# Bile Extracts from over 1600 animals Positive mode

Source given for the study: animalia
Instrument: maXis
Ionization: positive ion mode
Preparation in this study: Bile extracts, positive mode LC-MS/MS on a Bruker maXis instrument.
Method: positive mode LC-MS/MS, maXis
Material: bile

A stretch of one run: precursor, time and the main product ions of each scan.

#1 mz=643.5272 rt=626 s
m/z 158.9668 = 53, 200.9525 = 145, 218.9193 = 96, 226.9273 = 65, 226.9416 = 79, 226.9636 = 103, 270.9756 = 53, 272.1970 = 56, 308.0578 = 47, 309.9927 = 49, 362.9181 = 48, 465.0182 = 47, 510.1941 = 115, 510.2770 = 999, 511.1955 = 54, 511.2865 = 113, 628.5684 = 58, 641.5294 = 54.

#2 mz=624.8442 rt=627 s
m/z 135.0078 = 47, 158.9636 = 79, 200.9594 = 52, 216.9170 = 133, 218.9183 = 130, 226.9517 = 267, 395.9624 = 46, 475.9797 = 72, 510.2812 = 226, 511.2688 = 77, 511.2956 = 92, 512.2822 = 95, 540.0142 = 152, 558.0273 = 74, 621.8522 = 46, 621.9517 = 144, 622.0265 = 999, 623.0286 = 201.

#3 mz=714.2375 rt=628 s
m/z 135.0088 = 61, 149.1349 = 48, 226.9505 = 139, 284.9195 = 48, 302.9183 = 65, 494.2464 = 50, 510.1917 = 103, 510.2789 = 999, 511.2503 = 164, 511.2899 = 207, 512.2897 = 155, 643.5276 = 285, 644.5039 = 70, 644.5419 = 100, 645.5297 = 133, 646.2266 = 117, 646.2529 = 152, 647.2153 = 56.

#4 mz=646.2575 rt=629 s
m/z 135.0032 = 47, 158.9504 = 77, 200.9503 = 36, 216.9323 = 40, 226.9548 = 52, 256.9644 = 42, 326.8951 = 47, 440.9846 = 39, 495.2960 = 39, 510.1906 = 51, 510.2721 = 999, 511.2305 = 127, 511.2756 = 327, 563.2617 = 38, 643.4965 = 79, 644.5009 = 38.

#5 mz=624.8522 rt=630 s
m/z 158.9638 = 186, 200.9488 = 108, 204.9767 = 57, 216.9237 = 218, 218.9298 = 69, 226.9543 = 479, 351.9561 = 59, 413.9585 = 79, 415.9648 = 45, 421.2327 = 48, 455.9818 = 60, 475.9920 = 80, 478.0037 = 100, 510.2826 = 348, 511.2803 = 142, 539.9990 = 175, 622.0320 = 999, 623.0308 = 152.

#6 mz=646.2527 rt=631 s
m/z 135.0131 = 75, 158.9673 = 84, 176.0538 = 46, 200.9544 = 44, 217.9320 = 46, 226.9573 = 61, 306.8948 = 46, 495.2596 = 44, 510.1536 = 83, 510.2150 = 212, 510.2780 = 999, 511.2793 = 415, 512.2873 = 94, 603.1502 = 39, 643.3956 = 42, 643.5261 = 102, 644.5416 = 70.

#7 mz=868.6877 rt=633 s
m/z 134.9994 = 52, 158.9698 = 54, 200.9513 = 51, 218.9204 = 55, 226.9504 = 330, 270.9749 = 127, 294.9425 = 63, 328.8710 = 39, 336.9327 = 48, 362.8851 = 40, 362.9247 = 55, 392.8777 = 66, 394.8857 = 45, 420.8842 = 55, 458.9559 = 45, 510.2562 = 58, 510.2807 = 68, 868.6877 = 999.

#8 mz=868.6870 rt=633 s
m/z 200.9507 = 32, 216.9250 = 51, 226.9511 = 325, 228.9602 = 31, 255.9744 = 31, 256.9087 = 31, 264.9091 = 30, 270.9728 = 58, 289.0095 = 35, 294.9482 = 36, 308.0432 = 31, 362.9249 = 70, 394.8809 = 33, 430.9130 = 43, 510.2700 = 64, 511.2760 = 44, 730.6109 = 31, 868.6909 = 999.

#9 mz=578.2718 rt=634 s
m/z 264.2632 = 203, 292.2970 = 52, 294.9258 = 51, 373.2303 = 54, 510.1400 = 51, 510.2807 = 999, 511.1748 = 66, 511.2820 = 387, 512.2930 = 71, 535.2686 = 77.

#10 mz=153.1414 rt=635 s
m/z 96.0572 = 28, 96.0859 = 58, 111.0876 = 34, 121.0676 = 29, 125.1102 = 100, 137.1107 = 35, 138.1212 = 25, 153.1416 = 999.

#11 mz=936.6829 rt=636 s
m/z 158.9601 = 102, 200.9539 = 108, 216.9235 = 77, 218.9142 = 52, 226.9538 = 245, 270.9760 = 63, 294.9372 = 65, 362.9339 = 140, 364.8894 = 51, 464.9153 = 53, 484.3241 = 50, 484.3741 = 59, 494.2908 = 51, 510.2674 = 81, 868.6810 = 999, 869.6823 = 541, 870.6816 = 241, 871.7102 = 53.

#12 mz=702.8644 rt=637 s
m/z 125.0004 = 31, 135.0049 = 37, 158.9282 = 40, 158.9666 = 265, 162.0502 = 55, 184.0107 = 34, 184.0729 = 957, 185.0726 = 53, 226.8996 = 45, 226.9510 = 999, 227.9535 = 40, 294.9254 = 59, 362.9202 = 94, 430.9127 = 75, 457.2475 = 27, 495.3117 = 30, 510.2692 = 61, 616.5458 = 30.

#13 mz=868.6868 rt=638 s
m/z 135.0003 = 15, 158.9627 = 28, 200.9534 = 15, 218.9189 = 13, 220.0674 = 12, 226.9514 = 116, 264.0653 = 13, 270.9554 = 12, 279.2642 = 16, 362.9332 = 21, 368.9987 = 11, 494.2892 = 25, 510.2875 = 29, 619.4786 = 14, 646.1223 = 11, 668.5815 = 30, 798.4853 = 12, 868.6879 = 999.

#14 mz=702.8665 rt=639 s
m/z 138.1320 = 21, 158.9687 = 276, 184.0746 = 999, 185.0772 = 38, 226.9525 = 827, 227.9529 = 22, 228.9670 = 28, 294.9468 = 69, 364.9841 = 34, 417.3242 = 22, 430.8977 = 32, 435.1108 = 22, 494.3007 = 28, 496.2745 = 23, 510.2749 = 71, 511.2920 = 28, 617.5798 = 24, 637.2066 = 29.

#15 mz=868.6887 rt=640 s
m/z 158.9657 = 80, 216.9329 = 10, 226.9539 = 117, 242.8546 = 11, 270.9620 = 11, 294.9481 = 13, 324.8997 = 11, 362.9205 = 13, 393.1795 = 10, 430.8909 = 11, 494.2762 = 21, 510.2838 = 13, 511.2808 = 17, 633.3469 = 10, 668.5226 = 12, 668.5833 = 33, 706.6717 = 17, 868.6890 = 999.

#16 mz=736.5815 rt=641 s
m/z 158.9693 = 31, 184.0821 = 22, 226.9468 = 113, 270.9822 = 22, 326.0074 = 21, 511.2911 = 23, 668.4407 = 57, 668.4831 = 87, 668.5949 = 999, 669.4463 = 32, 669.6017 = 489, 670.5995 = 80, 671.6376 = 23.

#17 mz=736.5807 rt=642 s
m/z 135.0044 = 34, 158.9613 = 38, 184.0759 = 36, 226.9534 = 106, 270.9480 = 22, 270.9804 = 28, 336.9420 = 23, 409.2872 = 21, 668.4077 = 56, 668.4778 = 74, 668.5952 = 999, 669.6052 = 499, 670.5237 = 26, 670.6052 = 125.

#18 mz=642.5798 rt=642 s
m/z 109.0942 = 32, 135.0042 = 30, 158.9662 = 50, 176.0695 = 38, 252.2659 = 54, 262.2289 = 69, 262.2498 = 69, 264.2725 = 456, 280.2552 = 36, 282.2736 = 50, 283.2540 = 59, 283.2880 = 37, 510.2068 = 81, 510.2784 = 367, 628.5819 = 39, 640.6135 = 40, 642.5728 = 999.

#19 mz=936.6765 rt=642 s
m/z 158.9652 = 199, 216.9212 = 39, 226.9541 = 501, 294.9384 = 107, 488.2957 = 44, 494.3004 = 48, 510.2810 = 36, 542.2424 = 48, 668.5316 = 42, 668.6053 = 161, 669.5682 = 47, 868.3790 = 60, 868.5396 = 61, 868.6902 = 999, 869.6879 = 563, 870.5485 = 37, 870.6924 = 180, 890.6747 = 61.

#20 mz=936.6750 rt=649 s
m/z 158.9464 = 39, 158.9654 = 78, 200.9547 = 38, 226.9501 = 416, 270.9768 = 54, 362.9316 = 49, 392.8854 = 37, 430.9046 = 44, 488.2998 = 36, 510.2859 = 46, 668.5655 = 40, 668.6052 = 111, 669.5966 = 35, 868.5449 = 55, 868.6882 = 999, 869.5598 = 64, 869.6782 = 326, 870.6855 = 125.

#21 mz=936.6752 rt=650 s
m/z 158.9677 = 127, 200.9507 = 62, 226.9044 = 42, 226.9532 = 463, 270.9747 = 39, 362.9255 = 82, 430.8989 = 47, 488.2971 = 66, 668.5659 = 79, 868.4446 = 44, 868.5153 = 57, 868.5723 = 142, 868.6808 = 999, 869.5078 = 40, 869.5580 = 95, 869.6917 = 436, 870.6831 = 228, 891.6867 = 39.

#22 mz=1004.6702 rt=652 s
m/z 158.9636 = 227, 226.9526 = 722, 270.9735 = 93, 294.9378 = 132, 362.9308 = 51, 430.9126 = 131, 461.1848 = 60, 498.9042 = 68, 510.2744 = 143, 511.2843 = 54, 798.4716 = 65, 799.5165 = 51, 868.4468 = 59, 868.5195 = 77, 868.6788 = 999, 869.6976 = 728, 870.6931 = 274, 1001.7111 = 76.

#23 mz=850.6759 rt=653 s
m/z 175.0334 = 39, 226.9136 = 48, 226.9575 = 114, 282.2864 = 59, 360.0434 = 43, 494.2812 = 47, 510.1871 = 56, 510.2830 = 348, 511.2895 = 139, 512.2712 = 62, 646.2544 = 226, 646.3146 = 49, 647.2498 = 72, 667.5582 = 39, 667.6406 = 58, 726.5541 = 48, 782.5974 = 42, 850.6732 = 999.

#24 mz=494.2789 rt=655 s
m/z 119.9956 = 44, 241.0553 = 43, 246.1548 = 47, 447.2072 = 42, 494.2805 = 999.

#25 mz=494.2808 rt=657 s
m/z 135.0094 = 79, 156.9988 = 49, 161.0269 = 42, 208.1687 = 41, 494.2791 = 999.

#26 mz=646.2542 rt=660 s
m/z 123.1193 = 62, 226.9498 = 123, 264.2684 = 146, 282.2769 = 50, 306.8888 = 57, 336.9373 = 50, 375.2417 = 57, 392.2577 = 62, 494.2767 = 53, 510.1666 = 162, 510.2020 = 237, 510.2743 = 999, 511.2128 = 139, 511.2780 = 539, 512.2870 = 164, 643.5790 = 53, 644.6087 = 74.

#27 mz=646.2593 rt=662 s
m/z 158.9640 = 42, 164.9165 = 38, 213.0121 = 39, 226.9608 = 58, 245.0392 = 35, 251.2756 = 46, 252.2717 = 36, 264.2319 = 73, 264.2704 = 109, 353.1770 = 44, 510.2803 = 999, 511.2133 = 69, 511.2760 = 291, 512.2798 = 107, 644.5861 = 58.

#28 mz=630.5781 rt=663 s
m/z 134.9874 = 64, 135.0060 = 107, 158.9657 = 507, 162.0506 = 60, 226.9530 = 518, 250.2525 = 183, 264.2662 = 116, 294.9336 = 99, 354.9193 = 57, 359.2045 = 55, 494.1461 = 95, 494.2895 = 999, 495.2801 = 237, 496.2642 = 89, 630.5748 = 994.

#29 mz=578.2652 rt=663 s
m/z 134.9996 = 52, 158.9692 = 59, 164.9221 = 35, 174.0070 = 35, 204.0161 = 37, 298.0208 = 37, 373.2401 = 45, 510.1895 = 100, 510.2787 = 999, 511.2196 = 76, 511.2838 = 247, 512.2820 = 97, 513.2663 = 46, 535.2761 = 119.

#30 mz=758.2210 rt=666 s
m/z 167.0583 = 372, 216.9248 = 159, 225.0471 = 589, 226.9561 = 292, 239.0940 = 498, 281.0549 = 192, 285.0103 = 173, 299.0600 = 999, 300.0617 = 417, 301.0596 = 262, 355.0655 = 511, 356.0724 = 216, 359.0255 = 636, 360.0111 = 154, 360.0341 = 253, 415.0323 = 469, 429.0905 = 169, 503.1166 = 166.

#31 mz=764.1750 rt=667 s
m/z 146.9834 = 98, 167.0583 = 130, 184.0741 = 98, 216.9277 = 83, 218.9217 = 179, 226.9541 = 182, 239.0902 = 154, 270.9771 = 98, 299.0534 = 120, 300.0537 = 91, 301.0622 = 150, 302.0604 = 90, 355.0687 = 79, 494.2792 = 320, 495.2884 = 79, 630.5714 = 525, 631.5764 = 226, 764.1782 = 999.

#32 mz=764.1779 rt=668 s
m/z 146.9752 = 117, 149.0515 = 86, 158.9402 = 84, 158.9659 = 96, 216.9122 = 89, 226.9518 = 180, 239.1078 = 91, 281.0523 = 76, 299.0601 = 210, 300.0610 = 102, 301.0099 = 78, 301.0601 = 253, 359.0143 = 96, 361.0233 = 132, 494.2819 = 438, 630.5529 = 243, 631.5837 = 137, 764.1782 = 999.

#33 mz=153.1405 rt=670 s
m/z 96.0850 = 57, 98.0836 = 23, 111.0946 = 79, 125.1111 = 128, 137.1054 = 65, 144.0951 = 29, 153.1392 = 999.

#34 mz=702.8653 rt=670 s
m/z 135.0012 = 29, 153.9819 = 24, 158.9673 = 268, 162.0394 = 28, 184.0344 = 34, 184.0738 = 450, 226.9512 = 999, 227.9012 = 28, 227.9544 = 62, 265.2700 = 26, 281.0361 = 22, 294.9392 = 61, 362.8759 = 29, 362.9196 = 57, 510.2755 = 40, 631.5615 = 24.

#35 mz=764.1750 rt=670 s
m/z 158.9654 = 198, 167.0585 = 139, 200.9408 = 120, 226.0386 = 109, 226.9503 = 250, 240.0985 = 130, 241.0960 = 113, 299.0587 = 124, 300.0606 = 130, 301.0515 = 165, 361.0022 = 132, 494.1937 = 110, 494.2904 = 715, 495.3022 = 159, 630.5872 = 529, 631.5402 = 99, 631.5923 = 131, 764.1832 = 999.

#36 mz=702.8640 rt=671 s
m/z 125.0034 = 24, 130.8682 = 20, 135.0095 = 24, 158.9667 = 334, 184.0727 = 480, 185.0745 = 34, 216.9218 = 21, 226.9520 = 999, 228.9564 = 24, 294.9426 = 59, 362.9238 = 153, 430.9134 = 25, 495.2815 = 27, 510.2897 = 38, 631.5490 = 30, 631.5783 = 54, 632.5842 = 26.

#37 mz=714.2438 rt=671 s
m/z 159.9742 = 30, 176.0642 = 37, 226.9475 = 82, 299.0789 = 36, 373.2313 = 32, 494.2704 = 66, 510.1452 = 32, 510.2780 = 999, 511.2787 = 351, 512.2520 = 79, 542.5198 = 32, 578.2336 = 30, 644.6094 = 35, 645.5432 = 42, 645.5955 = 64, 646.2518 = 124, 647.2556 = 30, 653.3664 = 31.

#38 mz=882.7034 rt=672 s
m/z 135.0051 = 136, 158.9692 = 65, 200.9199 = 63, 200.9602 = 75, 226.9511 = 408, 270.9740 = 456, 271.9819 = 59, 301.2141 = 51, 336.9259 = 99, 338.8997 = 53, 338.9644 = 76, 362.9277 = 97, 406.9420 = 93, 430.9309 = 55, 474.9451 = 55, 510.2851 = 108, 540.9005 = 59, 882.7037 = 999.

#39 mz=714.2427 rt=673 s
m/z 226.9506 = 238, 244.9864 = 40, 247.0117 = 51, 270.9793 = 49, 437.1985 = 52, 510.2799 = 999, 511.0644 = 46, 511.1937 = 45, 511.2866 = 260, 512.2892 = 88, 528.3011 = 41, 578.2861 = 38, 580.9379 = 34, 644.5844 = 64, 645.5475 = 47, 646.2570 = 132, 647.2711 = 40, 648.2473 = 47.

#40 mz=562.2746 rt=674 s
m/z 135.0046 = 106, 156.9710 = 91, 158.9704 = 100, 176.0659 = 105, 204.0738 = 57, 226.9554 = 110, 494.2878 = 999, 495.2861 = 338, 496.2705 = 50, 559.5359 = 75, 560.5137 = 88.

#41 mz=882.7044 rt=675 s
m/z 135.0068 = 89, 158.9640 = 136, 200.9555 = 141, 226.9015 = 69, 226.9535 = 448, 270.9803 = 897, 271.9741 = 56, 332.1775 = 55, 336.9247 = 100, 338.9420 = 65, 362.9152 = 143, 406.9513 = 112, 473.9568 = 58, 474.9021 = 60, 474.9440 = 117, 510.2837 = 129, 542.9423 = 64, 882.7020 = 999.

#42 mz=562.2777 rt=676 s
m/z 134.9952 = 90, 158.9688 = 92, 222.9750 = 51, 226.9586 = 89, 252.9730 = 50, 291.1497 = 50, 494.1177 = 51, 494.1581 = 64, 494.2815 = 999, 495.2197 = 58, 495.2868 = 282, 496.2871 = 66, 559.5260 = 117, 560.2609 = 53, 560.3776 = 52.

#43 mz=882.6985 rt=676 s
m/z 135.0062 = 167, 158.9640 = 92, 200.9539 = 205, 226.9520 = 458, 268.9338 = 82, 270.9800 = 722, 294.9442 = 90, 336.9243 = 87, 338.9612 = 108, 362.9142 = 86, 406.8853 = 99, 406.9491 = 111, 407.9419 = 84, 474.9428 = 176, 494.2951 = 92, 510.2906 = 86, 542.9097 = 77, 882.7027 = 999.

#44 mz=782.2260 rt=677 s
m/z 146.9828 = 102, 158.9318 = 55, 158.9653 = 105, 167.0153 = 58, 184.0731 = 72, 226.9192 = 44, 226.9533 = 101, 270.9738 = 55, 288.1525 = 46, 510.1880 = 83, 510.2336 = 251, 510.2810 = 999, 511.0356 = 44, 511.2862 = 282, 578.2474 = 48, 599.5021 = 59, 646.2644 = 196, 647.2594 = 57.

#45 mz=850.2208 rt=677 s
m/z 146.9889 = 130, 158.9637 = 79, 162.0551 = 64, 191.0367 = 53, 200.9546 = 68, 226.9193 = 112, 226.9523 = 495, 301.1995 = 60, 310.9552 = 76, 355.0553 = 55, 355.3338 = 63, 376.9310 = 65, 510.1914 = 84, 510.2815 = 999, 511.2809 = 209, 512.2869 = 63, 646.2603 = 253, 647.2517 = 179.

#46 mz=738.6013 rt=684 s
m/z 135.0079 = 47, 158.9651 = 82, 184.0712 = 38, 200.9497 = 23, 226.9484 = 152, 245.0770 = 21, 260.9383 = 27, 265.9629 = 31, 430.8929 = 21, 494.2769 = 27, 670.4561 = 42, 670.6097 = 999, 671.4709 = 21, 671.5223 = 105, 671.6176 = 488, 672.6179 = 100, 673.6227 = 27, 738.6019 = 36.

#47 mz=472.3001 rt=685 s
m/z 103.0041 = 51, 134.0185 = 68, 135.0054 = 512, 200.9512 = 103, 266.9608 = 73, 269.9990 = 60, 397.2748 = 159, 398.2848 = 56, 470.4500 = 51, 472.2961 = 999.

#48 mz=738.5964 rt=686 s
m/z 226.9526 = 22, 670.6082 = 999, 671.6097 = 519, 672.6174 = 144.

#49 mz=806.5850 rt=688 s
m/z 184.0758 = 27, 670.6088 = 999, 671.6123 = 409, 672.6199 = 102, 673.6205 = 24.

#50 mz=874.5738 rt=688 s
m/z 158.9172 = 22, 158.9648 = 999, 159.9605 = 21, 226.9512 = 941, 227.9590 = 46, 228.9682 = 22, 510.2549 = 22, 670.4937 = 26, 670.6128 = 371, 671.6068 = 184, 672.6042 = 41.

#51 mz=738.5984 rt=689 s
m/z 670.6079 = 999, 671.4357 = 20, 671.4796 = 27, 671.6117 = 453, 672.6164 = 113.

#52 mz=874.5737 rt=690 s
m/z 158.9647 = 999, 159.9745 = 27, 226.9505 = 873, 227.9557 = 69, 644.5977 = 22, 670.6108 = 270, 671.6217 = 131, 672.5358 = 24, 672.6047 = 31.

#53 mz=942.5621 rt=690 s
m/z 158.9660 = 354, 226.8716 = 26, 226.9516 = 999, 227.9434 = 27, 294.9376 = 72, 670.5422 = 31, 670.6150 = 143, 671.6161 = 55.

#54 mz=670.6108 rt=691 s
m/z 670.6097 = 999.

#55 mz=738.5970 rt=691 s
m/z 670.4245 = 26, 670.6082 = 999, 671.4622 = 24, 671.6104 = 487, 672.6167 = 131.

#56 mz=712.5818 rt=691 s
m/z 510.2789 = 115, 644.5917 = 999, 645.4503 = 32, 645.4807 = 33, 645.5962 = 521, 646.4959 = 21, 646.5899 = 90.

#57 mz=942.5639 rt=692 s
m/z 158.9297 = 20, 158.9646 = 316, 159.9691 = 23, 226.9506 = 999, 227.9515 = 49, 294.9383 = 127, 670.6153 = 127, 671.6169 = 86.

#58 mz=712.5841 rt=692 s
m/z 510.2834 = 110, 511.2845 = 26, 644.5970 = 999, 645.4586 = 22, 645.5988 = 413, 646.6013 = 102.

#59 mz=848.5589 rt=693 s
m/z 158.9212 = 27, 158.9664 = 999, 199.9979 = 25, 200.9514 = 30, 226.8941 = 32, 226.9524 = 725, 227.0338 = 28, 227.9615 = 34, 412.2003 = 23, 510.2860 = 120, 511.2982 = 28, 644.4694 = 31, 644.5933 = 373, 645.5982 = 170, 646.1667 = 24, 646.2547 = 53, 646.6073 = 31, 666.5318 = 22.

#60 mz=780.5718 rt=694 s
m/z 510.2738 = 67, 644.5944 = 999, 645.4741 = 28, 645.5977 = 427, 646.5957 = 106, 647.6082 = 22.

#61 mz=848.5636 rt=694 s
m/z 158.9663 = 965, 159.9545 = 39, 159.9727 = 52, 226.9537 = 999, 227.9599 = 42, 510.2861 = 79, 511.2918 = 44, 644.4224 = 20, 644.5096 = 69, 644.5914 = 405, 645.4647 = 22, 645.5231 = 45, 645.5994 = 141, 646.2515 = 87, 647.6152 = 21, 670.5770 = 27.

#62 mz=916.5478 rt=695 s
m/z 134.9981 = 30, 158.9170 = 36, 158.9680 = 423, 159.9732 = 21, 226.9522 = 999, 227.9486 = 29, 270.9800 = 21, 294.9348 = 89, 471.7248 = 20, 510.2769 = 42, 644.5940 = 159, 645.5879 = 70, 646.2628 = 27.

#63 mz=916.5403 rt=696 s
m/z 158.9638 = 329, 226.8884 = 41, 226.9513 = 999, 294.9380 = 76, 510.2844 = 60, 644.5999 = 127, 645.5955 = 79, 646.5947 = 25.

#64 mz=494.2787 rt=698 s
m/z 135.0073 = 69, 158.9624 = 78, 270.9821 = 46, 477.2431 = 56, 494.2802 = 999.

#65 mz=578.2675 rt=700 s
m/z 97.1049 = 56, 169.0117 = 56, 172.0353 = 55, 302.1265 = 47, 510.1495 = 96, 510.2800 = 999, 511.1716 = 79, 511.2082 = 79, 511.2775 = 447, 512.2974 = 103, 535.2599 = 58, 575.4324 = 54.

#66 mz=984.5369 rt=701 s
m/z 158.9666 = 193, 226.9499 = 999, 227.9557 = 39, 270.9726 = 30, 294.8992 = 37, 294.9383 = 140, 336.9735 = 23, 362.9138 = 38, 378.9297 = 23, 494.2938 = 25, 510.2688 = 128, 511.2533 = 24, 644.5537 = 42, 644.5952 = 67, 645.5808 = 36, 646.2187 = 62, 646.2670 = 82, 647.2522 = 24.

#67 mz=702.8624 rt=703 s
m/z 158.9622 = 215, 184.0744 = 518, 226.9515 = 999, 227.9564 = 73, 228.9515 = 31, 232.9811 = 27, 294.9387 = 64, 296.9960 = 25, 298.0122 = 28, 335.2296 = 25, 362.9212 = 109, 430.9195 = 43, 495.2661 = 99, 510.2702 = 33, 571.5020 = 25, 632.5967 = 25.

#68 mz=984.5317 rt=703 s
m/z 158.9665 = 307, 200.9517 = 25, 216.9190 = 28, 226.9518 = 999, 227.9529 = 41, 270.9786 = 44, 292.9525 = 32, 294.9019 = 45, 294.9379 = 100, 298.9537 = 28, 362.9209 = 60, 430.9091 = 36, 510.2798 = 82, 644.5970 = 107, 645.5974 = 75, 646.2585 = 62, 647.2458 = 50, 980.6281 = 26.

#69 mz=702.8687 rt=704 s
m/z 149.0261 = 26, 158.9671 = 278, 162.0493 = 27, 176.0646 = 24, 184.0280 = 30, 184.0741 = 513, 185.0736 = 69, 226.8908 = 56, 226.9522 = 999, 227.9547 = 38, 264.2695 = 25, 294.9376 = 68, 298.0150 = 23, 335.2052 = 28, 362.9185 = 90, 430.9073 = 48, 454.9887 = 21, 510.2866 = 22.

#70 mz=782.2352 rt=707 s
m/z 158.9700 = 64, 161.0246 = 47, 184.0773 = 80, 226.9530 = 160, 270.9743 = 60, 451.0006 = 51, 494.2910 = 65, 510.0556 = 55, 510.2789 = 592, 511.2746 = 138, 644.4330 = 84, 644.5939 = 999, 645.5906 = 549, 646.1964 = 63, 646.2487 = 393, 646.6033 = 145, 647.5838 = 59, 714.2437 = 60.

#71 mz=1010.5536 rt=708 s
m/z 135.0077 = 62, 158.9661 = 115, 226.9512 = 999, 227.9620 = 45, 244.0364 = 33, 270.9801 = 64, 294.9307 = 115, 362.9264 = 99, 383.0068 = 34, 430.9224 = 83, 485.2327 = 35, 494.2484 = 35, 510.2749 = 53, 634.9048 = 37, 644.6085 = 50, 670.5968 = 51, 671.6149 = 47, 693.6725 = 35.

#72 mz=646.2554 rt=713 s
m/z 135.0076 = 50, 226.9563 = 32, 255.0238 = 30, 262.2303 = 67, 262.2564 = 39, 264.2668 = 161, 265.2602 = 33, 290.2823 = 30, 304.9822 = 32, 369.2674 = 31, 494.2971 = 39, 510.2800 = 999, 511.2821 = 325, 512.2870 = 114, 578.2272 = 38, 644.5151 = 40, 644.5709 = 211, 644.6022 = 252.

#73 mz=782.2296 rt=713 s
m/z 135.0087 = 66, 146.9834 = 73, 175.0372 = 95, 184.0693 = 86, 226.9553 = 247, 270.9689 = 67, 309.9918 = 66, 494.2557 = 75, 510.1713 = 71, 510.2769 = 999, 511.2877 = 421, 512.2703 = 69, 644.5885 = 305, 645.5923 = 264, 646.2131 = 89, 646.2573 = 164, 646.5972 = 104, 647.2570 = 144.

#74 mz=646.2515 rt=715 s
m/z 200.9492 = 52, 226.9454 = 83, 252.2526 = 41, 262.2538 = 107, 264.2675 = 135, 369.3695 = 43, 494.2917 = 46, 510.1230 = 44, 510.2737 = 999, 511.2699 = 323, 512.2391 = 52, 512.2818 = 67, 552.1393 = 43, 644.5399 = 159, 644.5897 = 398, 646.2587 = 124.
